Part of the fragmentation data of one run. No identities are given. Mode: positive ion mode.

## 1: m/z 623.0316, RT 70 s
strong [> 10 %]: [455.9903	477.9861	540.0029	623.0280]

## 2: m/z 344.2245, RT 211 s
weak [≤ 10 %]: [72.0740	87.0946	130.1029	174.1273	182.1246	197.1646	201.1207	341.2167]
strong [> 10 %]: [84.0763	86.0908	128.1035	129.0985	155.1134	157.1305	173.1263	228.1337	228.1695	299.2079]

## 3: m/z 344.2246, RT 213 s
weak [≤ 10 %]: [87.0499	128.1029	130.0751	155.1160	174.1296	182.1286	210.1184	228.1724	285.2308	341.2179]
strong [> 10 %]: [72.0747	84.0752	86.0911	129.0989	130.1003	157.1315	173.1255	228.1346]

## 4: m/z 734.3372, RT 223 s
weak [≤ 10 %]: [86.0916	102.0523	130.1025	209.0903	244.1257	258.1442	296.1267	431.1616	734.3306]
strong [> 10 %]: [84.0753	129.0988	213.0847	226.1160	240.1348	277.1533	294.1822	360.1208	560.1960]

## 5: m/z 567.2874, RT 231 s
weak [≤ 10 %]: [86.0913	102.0496	129.0978	169.1310	216.1423	227.0995	244.0939	250.1238	278.1165	407.1563	513.2777]
strong [> 10 %]: [70.0599	110.0675	120.0768	121.0777	136.0726	215.1380	283.1439]

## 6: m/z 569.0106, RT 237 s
weak [≤ 10 %]: [84.0382	84.0760	87.0507	87.0947	110.0705	115.0836	169.1323	228.1744	243.1096	340.1611	562.3281]
strong [> 10 %]: [70.0586	86.0919	129.0990	199.1788	212.1031	215.1375	227.1742]

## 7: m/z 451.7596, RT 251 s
weak [≤ 10 %]: [120.0785	128.1031	157.0938	245.1291	373.2374]
strong [> 10 %]: [70.0579	86.0917	115.0823	173.1263	185.1008	195.1101	205.1171	237.1327	254.1618	255.1648	302.1708	384.2042	401.2314]

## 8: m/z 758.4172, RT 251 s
weak [≤ 10 %]: [70.0605	72.0741	74.0583	102.0490	129.1009	171.1095	173.0929	187.1428	201.0865	213.1572	288.1552	357.1411	416.2200	558.2903	741.4569]
strong [> 10 %]: [86.0924	187.1064	188.1099]

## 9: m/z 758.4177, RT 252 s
weak [≤ 10 %]: [70.0603	74.0571	171.1108	213.1547	230.1521	288.1192	339.1328	399.2266]
strong [> 10 %]: [86.0928	129.0969	173.0919	187.1063	188.1089	201.0850	288.1560]

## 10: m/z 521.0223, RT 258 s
weak [≤ 10 %]: [361.2231	499.3228]
strong [> 10 %]: [84.0387	84.0763	86.0909	102.0494	120.0775	129.0991	173.1269	174.1295	177.0998	201.0865	201.1221	228.1727	231.1467	242.1483	300.1945	370.2455]

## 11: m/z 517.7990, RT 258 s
weak [≤ 10 %]: [121.0781	174.1300	228.1334	481.3168	499.3213]
strong [> 10 %]: [84.0394	84.0757	86.0912	90.0492	102.0512	120.0770	129.0976	173.1270	177.1005	201.0859	201.1208	228.1691	370.2449]

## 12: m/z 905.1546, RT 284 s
strong [> 10 %]: [86.0918	129.0992	130.0464	147.0730	159.0888	169.0954	201.0845	234.1077	238.1186	256.1278	284.1626	315.1789	351.2059	357.1404	369.2166	430.2311	701.3439	903.4418]

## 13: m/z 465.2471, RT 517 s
weak [≤ 10 %]: [123.0380	155.0104	237.1102	296.3212	313.3289	392.2923]
strong [> 10 %]: [294.3160	295.3193	312.3283]

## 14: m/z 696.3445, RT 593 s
weak [≤ 10 %]: [123.0390	137.0556	181.0803	184.0740	197.0771	223.0921	295.1125	583.2542	638.3113	639.3165]
strong [> 10 %]: [337.0236	393.0875	525.1818	581.2442	582.2477	637.3093	659.2884	660.2928]

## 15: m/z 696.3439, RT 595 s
weak [≤ 10 %]: [147.1174	181.0815	253.1056	255.1246	394.0895	583.2493]
strong [> 10 %]: [137.0550	184.0723	337.0206	393.0874	525.1777	526.1876	581.2441	582.2496	637.3065	638.3126	659.2872	660.2913]

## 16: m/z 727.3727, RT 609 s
weak [≤ 10 %]: [137.0522	163.0701	179.0656	181.0833	197.0737	237.1094	253.1034	279.1587	295.1528	307.1534	339.2892	341.1525	369.1917	542.4936	666.4870]
strong [> 10 %]: [123.0385	184.0718	209.0785]

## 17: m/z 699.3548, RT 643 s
weak [≤ 10 %]: [179.0698	181.0807	223.0972	267.1199	309.1300	323.1394	329.1596	337.1651	337.2697	341.1554	367.1762	427.2394]
strong [> 10 %]: [123.0384	137.0551	184.0724	209.0778	253.1071	339.2909]

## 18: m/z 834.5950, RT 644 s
weak [≤ 10 %]: [123.0386	193.0843	224.2366	252.2669	255.1249	283.2839	419.3125	475.4745]
strong [> 10 %]: [184.0718	236.2359	237.2369	254.2470	264.2690	265.2733	282.2790	474.4694	492.4769	493.4810]

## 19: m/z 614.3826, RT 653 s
weak [≤ 10 %]: [183.0620	502.5038]
strong [> 10 %]: [123.0387	126.0509	137.0552	138.0526	144.0624	168.0620	181.0817	186.0736	204.0841	252.2684	264.2680	265.2708	282.2750	313.1557	329.1579	520.5095]

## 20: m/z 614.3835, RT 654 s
weak [≤ 10 %]: [144.0624	168.0631	186.0701	197.0764	255.1189	282.2768	329.1552]
strong [> 10 %]: [123.0391	137.0559	138.0530	181.0803	193.0823	195.0982	209.0749	252.2679	264.2683	265.2691	520.5100]

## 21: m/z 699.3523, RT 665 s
weak [≤ 10 %]: [183.0628	195.1018	221.1138	223.0931	255.1218	277.1389	309.1301	337.2766]
strong [> 10 %]: [123.0393	137.0549	181.0817	184.0713	209.0775	267.1179	281.1378	323.1461	339.2904	514.4537]

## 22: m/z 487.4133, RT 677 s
weak [≤ 10 %]: [99.0356	125.0171	149.1298	153.0908	181.0839	193.0856	197.0797	209.0837	255.1210	283.1212	285.1242	431.2708	485.3653	485.3945]
strong [> 10 %]: [123.0374	487.4120]

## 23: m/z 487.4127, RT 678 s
weak [≤ 10 %]: [113.0568	121.0597	121.0968	137.0538	141.0911	163.0752	181.0818	195.0931	197.0812	237.1086	239.1267	279.1180	429.3358	485.2735	485.3690	485.4013]
strong [> 10 %]: [123.0370	487.4155]

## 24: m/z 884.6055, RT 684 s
weak [≤ 10 %]: [123.0383	137.0543	177.0840	179.0654	184.0729	195.0950	197.0774	209.0782	223.1004	237.1102	255.1188	267.1200	295.1572	305.9827	351.1780	385.1812	491.2210]
strong [> 10 %]: [884.6071]

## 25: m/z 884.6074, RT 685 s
weak [≤ 10 %]: [123.0388	137.0542	146.9783	184.0728	193.0817	195.1007	209.0688	223.0934	225.0702	235.1283	251.1223	365.1012	395.2008	403.2006	469.2683	722.5541	723.5731]
strong [> 10 %]: [884.6074]

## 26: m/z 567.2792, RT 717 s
weak [≤ 10 %]: [163.0701	207.1014	235.0950	235.1346	295.1205	323.1499	325.1595]
strong [> 10 %]: [123.0381	137.0570	181.0824	209.0760	282.2794	283.2867	299.3087	309.3282	310.3120	311.3138	327.3368]

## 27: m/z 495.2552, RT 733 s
strong [> 10 %]: [109.0971	121.0583	121.0995	123.0376	137.0533	179.0651	181.0814	193.0849	195.0953	207.0992	209.0774	221.1127	223.0890	237.1115	249.1116	251.1260	293.1336	295.1517]

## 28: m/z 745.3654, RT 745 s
weak [≤ 10 %]: [221.1131	237.1106	267.1179	369.1884	387.1997]
strong [> 10 %]: [123.0385	137.0549	181.0807	183.0618	184.0712	193.0836	195.0998	197.0778	209.0784	255.1167	329.1579	385.1840	743.5920]

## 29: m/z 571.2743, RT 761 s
strong [> 10 %]: [121.0579	123.0386	181.0816	193.0843	195.0978	197.0780	209.0789	235.1291	237.1129	251.1230	255.1219	279.1251	309.1342	309.1679	313.1606	325.1622	329.1569	569.4920]

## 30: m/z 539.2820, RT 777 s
weak [≤ 10 %]: [137.0549	181.0820	207.0956	221.1134	223.0908	235.0927	237.1066	239.1278	249.1065	251.1252	253.1080	279.1231	295.1528]
strong [> 10 %]: [123.0375	252.2678	264.2678	265.2730	282.2787]

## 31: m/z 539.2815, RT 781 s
weak [≤ 10 %]: [181.0833	195.1010	197.0758	207.0968	209.0784	223.0941	235.1308	237.1107	251.1213	279.1164	293.1422	323.1508	337.1613]
strong [> 10 %]: [123.0394	252.2661	264.2673	265.2707	282.2809]

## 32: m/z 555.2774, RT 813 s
strong [> 10 %]: [121.0597	123.0368	137.0531	179.0665	181.0829	195.0978	209.0754	211.0941	221.1132	237.1098	239.0862	239.1258	253.1407	255.1241	269.1347	309.1671	311.1459	313.1634]

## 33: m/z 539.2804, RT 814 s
weak [≤ 10 %]: [121.0581	179.0641	181.0814	193.0834	195.0964	209.0756	235.1302	237.1115	267.1207	293.1333	293.1718	295.1511	300.3079]
strong [> 10 %]: [123.0364	281.2965	282.2792	283.2819	299.3048]

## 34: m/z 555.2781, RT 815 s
strong [> 10 %]: [121.0594	123.0382	137.0551	177.0836	179.0664	181.0812	193.0804	197.0765	207.0981	209.0737	221.1144	223.0920	237.1069	251.1251	255.1212	293.1326	309.1707	325.1673]

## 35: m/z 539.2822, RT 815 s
weak [≤ 10 %]: [137.0544	165.0871	193.0817	223.0906	235.1276	237.1104	267.1213	279.1205	295.1119	297.1319	310.3116]
strong [> 10 %]: [123.0378	181.0815	281.2947	282.2790	283.2820	295.1538	299.3036]

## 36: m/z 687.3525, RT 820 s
weak [≤ 10 %]: [137.0531	179.0657	181.0807	183.0601	193.0831	197.0766	209.0795	211.0919	221.1161	253.1066	255.1217	267.1204	313.1612	329.1539	341.1558	684.6154]
strong [> 10 %]: [123.0374	685.4390]

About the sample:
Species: Homo sapiens
MS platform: maXis
Study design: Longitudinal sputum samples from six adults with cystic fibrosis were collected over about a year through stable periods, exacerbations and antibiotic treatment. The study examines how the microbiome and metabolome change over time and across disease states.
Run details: method: Bruker maXis Impact II, C18 reversed-phase LC-MS/MS; material: sputum; clinical group: cystic fibrosis; extract: ethyl acetate and methanol
Data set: Longitudinal CF Sputum Samples
Keywords: Cystic Fibrosis
Repository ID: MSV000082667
